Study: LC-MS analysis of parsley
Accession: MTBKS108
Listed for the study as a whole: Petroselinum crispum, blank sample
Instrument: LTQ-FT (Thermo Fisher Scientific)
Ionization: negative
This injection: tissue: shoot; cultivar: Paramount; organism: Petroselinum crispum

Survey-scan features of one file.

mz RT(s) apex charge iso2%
503.1499 4418 8.7e4 1 6
1060.2168 4420 1.8e4 1 25
474.2625 4428 3.9e4 1 -
1030.6156 4428 1.8e4 1 22
236.1056 4447 7.6e4 - -
220.1472 4450 3.0e4 1 -
221.1550 4455 5.5e4 1 -
1072.7218 4455 3.4e4 1 25
220.1472 4458 3.2e4 1 -
236.1057 4460 7.0e4 1 -
531.2812 4471 5.7e4 1 3
966.4440 4532 3.0e4 1 16
251.0718 4541 2.5e4 - -
687.3598 4555 3.3e4 - -
833.4433 4572 7.5e4 1 9
447.2393 4575 2.2e4 1 -
502.2945 4604 3.4e4 1 3
713.2602 4612 7.4e4 1 7
505.2808 4645 7.9e4 1 3
1467.4098 4660 8.0e4 3 -
1482.7433 4660 3.4e4 3 -
677.3757 4676 3.4e4 1 6
487.2917 4682 2.7e4 1 -
485.2829 4691 7.7e4 1 -
483.2732 4694 3.3e4 1 3
279.2333 4705 5.4e4 1 2
953.5636 4705 2.7e4 1 17
1182.7603 4733 2.9e4 1 27
433.2601 4749 1.8e4 1 -
397.1357 4769 2.5e4 1 -
1130.6622 4778 6.3e4 1 19
953.5641 4783 7.4e4 1 12
279.2334 4783 3.4e4 1 -
1255.8283 4783 1.7e4 1 28
853.4220 4806 7.2e4 1 10
504.3100 4836 8.8e4 1 3
1083.6645 4836 4.4e4 1 17
526.3158 4865 3.1e4 1 2
1338.8625 4868 2.2e4 1 28
1073.6288 4868 1.8e4 1 16
277.2177 4871 4.3e4 1 -
653.3755 4882 7.5e4 1 5
826.5508 4894 3.8e4 - -
1343.8802 4921 2.1e4 1 29
1078.6460 4934 2.1e4 1 20
513.3072 4942 7.8e4 1 3
277.2177 4942 2.3e4 1 -
709.2288 4945 6.3e4 1 6
693.3854 4968 2.8e4 1 7
655.3700 4971 5.4e4 1 6
863.4948 4988 3.4e4 1 15
1210.7909 4990 3.1e4 1 28
1196.7756 5000 4.9e4 1 28
371.2231 5003 3.1e4 1 -
884.5287 5005 2.0e4 1 11
824.5130 5008 1.8e4 1 9
255.2333 5016 3.9e4 1 -
1231.8262 5019 2.5e4 1 26
709.3808 5030 1.9e4 1 7
695.4009 5087 1.1e5 1 5
540.3313 5103 2.8e4 1 3
841.4595 5112 2.4e4 1 -
887.4646 5118 2.1e4 1 12
841.4948 5134 6.4e4 1 9
795.4902 5134 3.2e4 1 9
478.2943 5149 5.6e4 1 2
875.4648 5158 2.5e4 1 12
695.4016 5161 4.3e4 1 6
773.4326 5165 8.5e4 1 7
674.4047 5180 3.7e4 1 5
515.3232 5180 3.3e4 1 3
520.2687 5183 3.7e4 1 -
681.3857 5192 6.7e4 1 5
671.3654 5201 2.2e4 1 6
875.4649 5201 2.0e4 1 14
561.3284 5256 4.6e4 1 4
483.2734 5259 4.3e4 1 3
566.3464 5277 8.0e4 1 3
580.3264 5280 2.3e4 1 -
739.3911 5295 3.0e4 1 5
593.2740 5354 2.1e4 1 -
685.3803 5364 1.0e5 1 7
785.4331 5379 2.6e4 1 -
459.2757 5379 1.9e4 1 -
762.4565 5382 1.8e4 1 6
566.3463 5394 1.0e5 1 3
674.4043 5426 3.1e4 1 6
537.3286 5429 1.8e4 1 3
459.2756 5429 1.7e4 1 3
753.4068 5473 5.2e4 1 6
650.4043 5476 4.2e4 1 4
743.4229 5482 2.1e4 1 8
871.4968 5522 2.1e4 1 3
685.3809 5528 3.0e4 1 7
870.4929 5531 9.0e4 - -
711.3963 5555 6.6e4 1 7
927.4963 5564 3.2e4 1 12
679.4068 5580 2.3e4 - -
447.2522 5612 4.2e4 - -
872.5297 5615 3.3e4 1 11
757.4377 5649 8.6e4 1 8
743.4236 5714 2.0e4 1 -
447.2245 5717 4.5e4 1 -
1405.8318 5720 3.6e4 1 33
715.3837 5722 7.9e4 1 26
480.3104 5737 2.9e4 1 -
691.4063 5755 6.4e4 1 7
727.3830 5755 2.2e4 1 26
663.4270 5764 4.5e4 1 6
713.4121 5794 1.9e4 1 -
871.5065 5797 2.2e4 1 -
650.4045 5803 2.1e4 1 4
917.5123 5803 1.8e4 1 14
725.4122 5806 2.5e4 1 -
679.4064 5815 6.0e4 1 7
845.4855 5828 2.1e4 1 15
845.4846 5865 6.6e4 1 13
660.4250 5874 3.2e4 1 5
845.4850 5904 6.0e4 1 12
823.4853 5904 4.2e4 1 9
777.4798 5904 2.3e4 1 9
734.4769 5944 3.4e4 - -
821.4695 5968 4.4e4 1 10
693.3860 5974 1.7e4 1 5
727.4272 5980 6.5e4 1 7
605.1521 6000 2.7e4 - -
1088.7971 6000 2.0e4 1 28
739.4280 6006 3.7e4 1 7
775.4645 6009 3.6e4 1 9
811.4411 6012 4.4e4 1 23
785.4697 6017 4.4e4 1 4
745.5031 6017 2.5e4 1 -
997.5746 6023 1.1e5 1 15
741.4717 6023 2.7e4 1 -
649.1419 6023 2.0e4 1 -
847.5074 6036 4.4e4 1 11
743.4146 6038 9.5e4 1 22
1461.8936 6044 3.0e4 1 46
837.4057 6044 2.0e4 1 -
804.5071 6044 1.8e4 - -
677.4068 6049 5.1e4 1 8
905.5130 6054 1.9e4 1 13
755.4152 6056 2.8e4 1 25
893.5122 6059 9.1e4 1 -
271.2283 6067 2.5e4 1 -
770.4620 6067 2.2e4 1 12
995.5588 6075 3.1e4 1 16
905.5128 6077 1.9e4 1 -
927.5821 6080 2.8e4 1 28
891.6062 6083 3.0e4 1 13
821.4700 6093 9.2e4 1 10
761.4853 6098 7.9e4 1 7
797.4625 6098 5.4e4 1 23
519.3372 6111 2.2e4 1 -
1047.5880 6114 2.0e4 1 21
851.5177 6116 3.5e4 1 -
823.4859 6119 3.9e4 1 -
917.6219 6119 3.6e4 1 14
1031.6142 6121 2.3e4 - -
1115.6012 6124 8.9e4 1 18
953.5978 6127 4.8e4 1 22
795.4467 6140 3.3e4 1 26
725.4641 6142 3.8e4 1 -
471.3487 6155 2.1e4 1 -
430.9741 6161 2.6e4 - -
605.2415 6163 2.9e4 1 -
709.4537 6166 9.7e4 1 8
847.5013 6166 8.3e4 1 -
997.5753 6166 2.6e4 1 -
745.4309 6166 2.2e4 1 23
805.4759 6171 2.3e4 1 -
767.4597 6179 5.8e4 1 9
687.5789 6184 5.9e4 1 7
411.3485 6184 1.8e4 1 -
849.5020 6192 5.4e4 1 11
901.5125 6197 2.3e4 1 18
989.8361 6197 1.9e4 1 -
453.2717 6208 3.4e4 - -
954.8619 6210 2.2e4 1 -
407.2660 6213 4.2e4 1 4
809.5065 6216 7.4e4 1 8
811.5586 6223 2.6e4 1 14
953.8591 6226 3.1e4 - -
807.4915 6229 4.6e4 1 8
727.4795 6229 2.7e4 1 -
707.4174 6237 3.9e4 1 8
945.6263 6237 3.2e4 2 -
849.5022 6237 2.0e4 1 13
661.4115 6240 7.4e4 1 8
645.4171 6240 3.9e4 1 -
407.2661 6243 4.0e4 - -
789.4641 6245 3.5e4 - -
970.5382 6267 5.5e4 1 17
943.5198 6272 7.6e4 1 26
1021.5355 6274 4.6e4 1 17
1037.5098 6274 3.9e4 1 13
999.8636 6285 1.0e5 1 23
953.8585 6285 2.5e4 - -
481.4269 6293 9.9e4 1 -
833.5071 6293 7.3e4 1 10
787.5012 6293 4.3e4 1 11
789.4643 6296 3.6e4 1 10
802.9852 6307 5.2e4 1 11
336.8590 6309 3.4e4 - -
1365.9770 6309 2.5e4 1 -
563.1414 6309 1.9e4 1 -
617.0599 6309 1.8e4 1 -
1265.9839 6312 1.8e4 1 -
